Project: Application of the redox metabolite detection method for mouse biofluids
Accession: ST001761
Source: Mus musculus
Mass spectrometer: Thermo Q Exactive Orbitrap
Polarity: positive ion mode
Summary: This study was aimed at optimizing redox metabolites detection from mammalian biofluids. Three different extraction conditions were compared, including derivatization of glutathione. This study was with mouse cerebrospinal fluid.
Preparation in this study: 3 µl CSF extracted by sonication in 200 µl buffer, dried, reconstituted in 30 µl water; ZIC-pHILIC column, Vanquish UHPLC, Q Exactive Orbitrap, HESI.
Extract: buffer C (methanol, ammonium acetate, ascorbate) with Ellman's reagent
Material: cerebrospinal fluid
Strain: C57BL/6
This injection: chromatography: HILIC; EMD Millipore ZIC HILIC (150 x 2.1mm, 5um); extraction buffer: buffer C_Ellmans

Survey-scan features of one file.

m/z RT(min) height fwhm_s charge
155.043 9.41 4.5e4 10 -
278.124 9.41 4.4e4 10 -
87.092 9.41 3.3e4 49 -
442.976 9.41 3.2e4 12 -
318.968 9.41 3.1e4 6 -
168.123 9.41 2.8e4 48 -
308.279 9.41 2.3e4 21 -
686.199 9.41 2.2e4 12 -
360.149 9.44 1.1e5 18 -
419.017 9.44 7.1e4 16 -
380.972 9.44 5.4e4 9 -
539.055 9.44 3.1e4 15 -
381.079 9.46 9.8e4 12 -
325.112 9.46 3.3e4 13 -
298.346 9.46 3.2e4 24 -
521.381 9.46 3.1e4 35 -
708.487 9.46 3.1e4 41 -
128.071 9.46 2.5e4 6 -
143.154 9.49 2.7e4 21 -
236.977 9.51 6.2e4 15 -
261.120 9.51 4.3e4 21 -
428.994 9.51 4.1e4 15 -
367.110 9.51 3.8e4 15 -
398.982 9.51 3.3e4 12 -
557.246 9.51 3.3e4 29 -
170.165 9.51 3.2e4 50 -
493.349 9.51 2.7e4 26 -
139.075 9.51 2.7e4 39 -
291.252 9.51 2.3e4 8 -
384.114 9.54 9.7e4 14 -
435.011 9.54 8.4e4 20 -
465.376 9.54 5.0e4 167 -
202.068 9.54 5.0e4 17 -
215.064 9.54 4.9e4 15 -
472.339 9.54 4.7e4 19 -
301.139 9.54 4.6e4 12 -
96.044 9.54 4.4e4 37 -
413.017 9.54 4.0e4 15 -
476.321 9.54 3.9e4 38 -
110.071 9.54 3.2e4 12 -
175.112 9.54 2.9e4 12 -
246.001 9.54 2.7e4 32 -
203.143 9.54 2.5e4 20 -
196.105 9.54 2.4e4 27 -
577.413 9.54 2.4e4 17 -
385.004 9.54 2.1e4 11 -
123.080 9.54 2.1e4 27 -
364.136 9.54 1.8e4 14 -
476.394 9.56 8.0e4 51 -
242.985 9.56 4.2e4 21 -
277.994 9.56 4.1e4 18 -
200.201 9.56 3.0e4 17 -
136.064 9.59 1.2e5 6 -
185.117 9.59 2.5e4 36 -
74.113 9.59 1.8e4 29 -
170.129 9.61 6.2e4 32 -
280.027 9.61 3.4e4 18 -
588.446 9.61 2.7e4 32 -
145.069 9.61 2.6e4 12 -
88.039 9.64 3.7e4 24 -
400.253 9.64 3.3e4 29 -
291.068 9.64 2.8e4 14 -
277.179 9.64 2.6e4 32 -
169.170 9.64 2.4e4 32 -
194.154 9.64 2.4e4 9 -
230.006 9.64 2.3e4 14 -
247.226 9.64 2.0e4 17 -
354.285 9.64 1.9e4 11 -
268.190 9.64 1.9e4 9 -
249.095 9.66 5.9e4 17 -
173.153 9.66 4.1e4 40 -
243.965 9.66 3.2e4 18 -
150.121 9.66 2.3e4 23 -
220.182 9.66 2.3e4 18 -
183.102 9.66 2.2e4 8 -
305.058 9.66 1.9e4 12 -
150.014 9.69 4.8e4 12 -
180.044 9.69 2.7e4 14 -
248.113 9.69 1.9e4 9 -
79.021 9.69 1.8e4 14 -
110.057 9.71 9.3e4 15 -
263.073 9.71 6.0e4 24 -
250.051 9.71 5.1e4 33 -
153.071 9.71 4.0e4 15 -
233.174 9.71 4.0e4 41 -
256.263 9.71 3.8e4 41 -
203.223 9.71 3.3e4 30 -
181.008 9.71 3.1e4 11 -
166.064 9.71 2.9e4 27 -
236.113 9.71 2.5e4 27 -
76.039 9.71 2.4e4 12 -
89.055 9.71 2.3e4 12 -
656.581 9.71 2.2e4 20 -
364.341 9.71 2.0e4 23 -
176.056 9.71 2.0e4 12 -
156.029 9.71 1.8e4 8 -
266.123 9.74 9.0e4 15 -
128.953 9.74 5.3e4 21 -
241.154 9.74 3.6e4 54 -
169.122 9.74 3.5e4 44 -
581.009 9.74 3.2e4 18 -
179.064 9.74 3.1e4 43 -
225.072 9.74 2.1e4 20 -
122.006 9.74 1.9e4 11 -
74.098 9.76 1.0e5 32 -
321.053 9.76 7.0e4 17 -
188.129 9.76 2.8e4 18 -
289.273 9.76 2.4e4 29 -
404.235 9.76 1.9e4 11 -
355.011 9.79 2.5e4 6 -
320.001 9.79 2.4e4 21 -
268.190 9.81 2.4e4 6 -
508.073 9.84 9.2e4 14 -
193.008 9.84 6.7e4 57 -
196.980 9.84 5.5e4 23 -
214.059 9.84 4.3e4 11 -
293.989 9.84 3.2e4 27 -
432.238 9.84 2.1e4 15 -
172.141 9.84 1.8e4 12 -
505.069 9.86 6.3e4 15 -
488.300 9.86 4.8e4 44 -
192.087 9.86 3.5e4 38 -
477.397 9.86 3.3e4 39 -
124.112 9.86 2.8e4 23 -
190.972 9.86 2.6e4 19 -
298.346 9.86 2.5e4 11 -
317.149 9.86 2.4e4 14 -
239.128 9.86 2.3e4 18 -
658.508 9.86 2.1e4 9 -
384.253 9.86 2.1e4 23 -
193.159 9.86 1.8e4 12 -
399.144 9.89 9.4e4 18 -
136.060 9.89 8.4e4 18 -
150.128 9.89 5.2e4 65 -
159.149 9.89 4.4e4 132 -
131.118 9.89 3.9e4 42 -
372.065 9.89 3.5e4 38 -
278.012 9.89 3.5e4 28 -
116.107 9.89 3.2e4 65 -
226.159 9.89 3.0e4 41 -
665.014 9.89 2.9e4 12 -
252.159 9.89 2.9e4 38 -
220.177 9.89 2.7e4 23 -
156.150 9.89 2.7e4 37 -
125.096 9.89 2.6e4 32 -
143.154 9.89 2.6e4 9 -
185.165 9.89 2.5e4 15 -
92.046 9.89 2.3e4 17 -
118.050 9.89 2.3e4 28 -
134.045 9.91 4.4e4 12 -
124.041 9.91 4.3e4 51 -
225.196 9.91 3.0e4 54 -
603.958 9.91 2.6e4 12 -
452.010 9.91 2.6e4 17 -
422.337 9.91 2.3e4 23 -
252.972 9.91 2.3e4 18 -
358.980 9.94 4.9e4 54 -
145.170 9.94 4.5e4 91 -
683.024 9.94 2.9e4 23 -
126.128 9.94 2.0e4 25 -
184.181 9.96 1.2e5 67 -
418.961 9.96 1.1e5 6 -
210.196 9.96 1.1e5 89 -
144.987 9.96 1.1e5 50 -
237.108 9.96 9.4e4 52 -
492.404 9.96 9.0e4 170 1
113.071 9.96 6.0e4 14 -
173.021 9.96 5.8e4 11 -
222.097 9.96 5.7e4 27 -
435.300 9.96 5.6e4 52 -
408.272 9.96 5.0e4 26 -
416.373 9.96 4.9e4 178 -
118.086 9.96 4.7e4 38 -
570.457 9.96 4.4e4 22 -
72.081 9.96 4.3e4 29 -
580.322 9.96 4.3e4 58 -
340.267 9.96 4.1e4 12 -
116.071 9.96 3.8e4 19 -
125.107 9.96 3.8e4 22 -
140.118 9.96 3.7e4 21 -
431.384 9.96 3.7e4 33 -
230.140 9.96 3.7e4 93 -
212.212 9.96 3.7e4 19 -
194.066 9.96 3.6e4 24 -
460.269 9.96 3.5e4 49 -
520.435 9.96 3.5e4 36 -
518.431 9.96 3.4e4 33 -
141.066 9.96 3.3e4 40 -
415.008 9.96 3.1e4 24 -
197.154 9.96 3.0e4 26 -
280.162 9.96 2.8e4 13 -
114.055 9.96 2.7e4 9 -
308.279 9.96 2.7e4 12 -
174.992 9.96 2.7e4 10 -
312.228 9.96 2.7e4 9 -
285.200 9.96 2.6e4 9 -
128.071 9.96 2.5e4 23 -
314.146 9.96 2.3e4 22 -
185.092 9.96 2.2e4 9 -
193.122 9.96 2.2e4 29 -
